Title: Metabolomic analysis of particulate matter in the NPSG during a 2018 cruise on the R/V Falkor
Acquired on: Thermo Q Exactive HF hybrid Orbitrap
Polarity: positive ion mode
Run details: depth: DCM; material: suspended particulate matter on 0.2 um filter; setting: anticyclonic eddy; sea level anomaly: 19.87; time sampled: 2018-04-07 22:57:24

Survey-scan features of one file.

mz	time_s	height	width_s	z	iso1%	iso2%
182.067	409	8.8e4	37	-	-	-
272.186	409	6.5e4	38	-	-	-
97.102	409	4.3e4	8	-	-	-
131.118	410	1.6e5	506	-	-	-
168.102	410	1.6e5	47	-	-	-
271.191	410	5.3e4	19	-	-	-
230.175	410	4.9e4	13	-	-	-
184.097	411	6.5e4	134	-	-	-
237.112	411	5.6e4	102	-	-	-
284.149	411	4.8e4	8	-	-	-
206.139	412	1.3e5	18	-	-	-
139.123	412	5.8e4	27	-	-	-
322.222	412	5.6e4	18	-	-	-
136.076	412	5.3e4	21	-	-	-
278.196	412	4.6e4	7	-	-	-
318.228	414	6.0e4	41	-	-	-
241.004	414	5.5e4	9	-	-	-
126.092	414	5.0e4	6	-	-	-
130.050	415	7.7e4	98	-	-	-
168.069	415	2.2e5	15	-	-	-
140.079	415	5.3e4	9	-	-	-
189.123	416	1.5e5	17	-	-	-
144.085	416	1.1e5	16	-	-	-
180.045	416	7.2e4	80	-	-	-
186.944	416	6.9e4	27	-	-	-
274.129	416	5.8e4	11	-	-	-
260.186	416	5.2e4	8	-	-	-
329.196	416	5.1e4	16	-	-	-
466.265	416	5.1e4	7	-	-	-
88.051	416	4.7e4	17	-	-	-
165.071	417	1.1e5	118	-	-	-
90.056	417	8.5e4	142	-	-	-
324.165	417	5.7e4	18	-	-	-
153.102	417	5.6e4	29	-	-	-
101.080	417	5.4e4	39	-	-	-
122.105	417	5.0e4	8	-	-	-
140.107	417	4.9e4	5	-	-	-
363.221	417	4.6e4	5	-	-	-
238.093	418	7.7e4	25	-	-	-
183.029	418	6.4e4	41	-	-	-
448.254	418	5.6e4	21	-	-	-
362.181	418	5.4e4	26	-	-	-
121.966	418	5.1e4	18	-	-	-
122.007	419	2.0e5	86	-	-	-
436.144	419	9.9e4	16	-	-	-
414.162	419	8.4e4	29	-	-	-
200.128	419	5.8e4	15	-	-	-
402.249	419	5.5e4	8	-	-	-
107.050	419	5.1e4	16	-	-	-
119.069	420	6.1e4	80	-	-	-
297.050	421	5.5e4	16	-	-	-
93.041	421	5.5e4	5	-	-	-
158.154	422	1.5e5	82	-	-	-
182.032	422	6.1e4	21	-	-	-
83.086	422	5.5e4	37	-	-	-
325.164	422	4.5e4	6	-	-	-
205.122	422	4.5e4	10	-	-	-
125.130	423	7.5e4	14	-	-	-
169.069	423	6.4e4	53	-	-	-
197.009	423	5.2e4	10	-	-	-
313.045	424	5.0e4	18	-	-	-
83.015	425	6.2e4	70	-	-	-
120.973	425	7.6e4	59	-	-	-
108.081	425	6.4e4	139	-	-	-
381.231	425	4.8e4	8	-	-	-
173.081	426	8.4e4	165	-	-	-
154.134	426	7.4e4	15	-	-	-
127.050	426	6.1e4	22	-	-	-
125.045	426	5.0e4	66	-	-	-
315.143	426	4.8e4	5	-	-	-
103.087	426	4.7e4	12	-	-	-
157.170	426	4.4e4	4	-	-	-
145.086	426	4.4e4	9	-	-	-
392.265	427	4.4e4	5	-	-	-
160.133	430	1.3e5	17	-	-	-
122.105	430	5.7e4	10	-	-	-
336.326	431	6.3e4	83	-	-	-
117.103	431	5.0e4	35	-	-	-
344.207	431	4.5e4	15	-	-	-
71.050	432	5.3e4	34	-	-	-
311.148	432	4.6e4	11	-	-	-
158.027	433	5.6e4	8	-	-	-
146.081	434	2.2e5	74	-	-	-
213.112	434	1.5e5	91	-	-	-
140.079	434	5.1e4	9	-	-	-
139.086	434	4.8e4	16	-	-	-
258.170	434	4.4e4	16	-	-	-
197.117	435	2.1e5	103	-	-	-
221.117	435	7.1e4	77	-	-	-
310.310	435	6.0e4	71	-	-	-
118.123	435	5.1e4	11	-	-	-
406.207	435	4.7e4	8	-	-	-
244.191	435	4.4e4	10	-	-	-
147.984	435	4.3e4	5	-	-	-
140.038	436	6.5e4	16	-	-	-
93.041	436	6.4e4	118	-	-	-
267.122	436	5.8e4	62	-	-	-
156.079	436	5.6e4	9	-	-	-
336.165	436	5.5e4	20	-	-	-
329.196	436	5.1e4	13	-	-	-
133.101	436	1.2e5	145	-	-	-
124.898	436	8.7e4	60	-	-	-
272.186	436	6.8e4	34	-	-	-
281.138	436	5.8e4	38	-	-	-
161.133	436	5.4e4	57	-	-	-
434.275	436	5.1e4	8	-	-	-
193.086	436	5.0e4	27	-	-	-
325.164	436	4.7e4	16	-	-	-
126.041	436	4.4e4	8	-	-	-
212.136	436	4.1e4	5	-	-	-
140.071	436	4.0e4	7	-	-	-
178.107	437	1.2e5	22	-	-	-
211.080	437	6.3e4	9	-	-	-
137.133	437	5.2e4	75	-	-	-
106.066	437	5.0e4	67	-	-	-
274.129	437	5.0e4	25	-	-	-
85.029	437	4.9e4	51	-	-	-
271.190	437	4.8e4	11	-	-	-
189.098	438	1.5e5	13	-	-	-
172.072	438	1.1e5	13	-	-	-
259.154	438	6.2e4	62	-	-	-
197.081	438	5.0e4	6	-	-	-
84.045	439	8.9e4	21	-	-	-
126.895	439	8.3e4	53	-	-	-
153.102	439	5.6e4	42	-	-	-
309.169	439	4.3e4	7	-	-	-
288.144	441	5.2e4	24	-	-	-
362.181	441	3.9e4	6	-	-	-
146.118	444	4.6e4	16	-	-	-
348.238	445	4.5e4	12	-	-	-
176.128	447	1.6e5	17	-	-	-
220.154	447	5.2e4	27	-	-	-
126.092	447	4.4e4	5	-	-	-
373.095	448	1.4e5	15	-	-	-
366.051	448	9.5e4	14	-	-	-
76.103	448	8.8e4	13	-	-	-
285.904	448	7.7e4	33	-	-	-
289.165	448	5.9e4	36	-	-	-
247.166	448	5.3e4	25	-	-	-
281.909	448	5.3e4	22	-	-	-
222.149	448	5.2e4	51	-	-	-
204.965	448	1.0e5	29	-	-	-
202.967	448	9.1e4	31	-	-	-
397.757	448	7.1e4	33	-	-	-
244.118	448	6.9e4	138	-	-	-
88.040	448	5.8e4	84	-	-	-
152.082	448	5.5e4	43	-	-	-
241.960	448	5.4e4	19	-	-	-
404.228	448	5.2e4	33	-	-	-
394.208	448	4.5e4	12	-	-	-
216.086	448	4.3e4	7	-	-	-
167.118	448	3.8e4	16	-	-	-
318.227	448	3.7e4	5	-	-	-
180.121	449	9.8e4	26	-	-	-
200.128	449	5.9e4	40	-	-	-
244.191	449	5.0e4	44	-	-	-
197.081	449	4.7e4	25	-	-	-
381.230	449	4.6e4	8	-	-	-
283.907	450	1.1e5	34	-	-	-
107.050	450	4.8e4	25	-	-	-
329.196	450	4.4e4	7	-	-	-
105.074	450	4.3e4	5	-	-	-
184.133	450	4.3e4	10	-	-	-
229.978	451	8.6e4	32	-	-	-
169.097	451	6.4e4	18	-	-	-
242.880	451	6.1e4	16	-	-	-
399.755	451	5.2e4	25	-	-	-
116.985	451	4.9e4	15	-	-	-
158.081	451	4.4e4	5	-	-	-
225.079	453	9.2e4	17	-	-	-
145.086	453	4.8e4	30	-	-	-
362.181	453	4.7e4	19	-	-	-
434.239	454	6.1e4	5	-	-	-
138.100	455	4.8e4	6	-	-	-
73.532	455	4.4e4	9	-	-	-
169.127	456	5.5e4	17	-	-	-
300.181	456	4.2e4	5	-	-	-
187.108	457	1.3e5	17	-	-	-
182.131	457	1.1e5	23	-	-	-
330.191	457	5.4e4	23	-	-	-
139.086	457	5.2e4	18	-	-	-
262.129	457	4.9e4	29	-	-	-
221.154	457	4.3e4	16	-	-	-
329.196	458	4.7e4	18	-	-	-
274.129	458	4.5e4	12	-	-	-
288.862	458	4.5e4	4	-	-	-
198.089	459	8.2e4	15	-	-	-
103.956	459	4.8e4	19	-	-	-
378.249	459	4.7e4	21	-	-	-
404.264	459	4.7e4	10	-	-	-
344.207	459	4.4e4	11	-	-	-
129.066	459	3.9e4	10	-	-	-
408.260	460	6.0e4	23	-	-	-
183.113	460	5.9e4	35	-	-	-
200.092	460	5.1e4	42	-	-	-
299.185	460	5.0e4	36	-	-	-
71.050	460	4.8e4	24	-	-	-
336.165	460	4.6e4	12	-	-	-
83.086	460	4.8e4	22	-	-	-
325.164	460	4.7e4	8	-	-	-
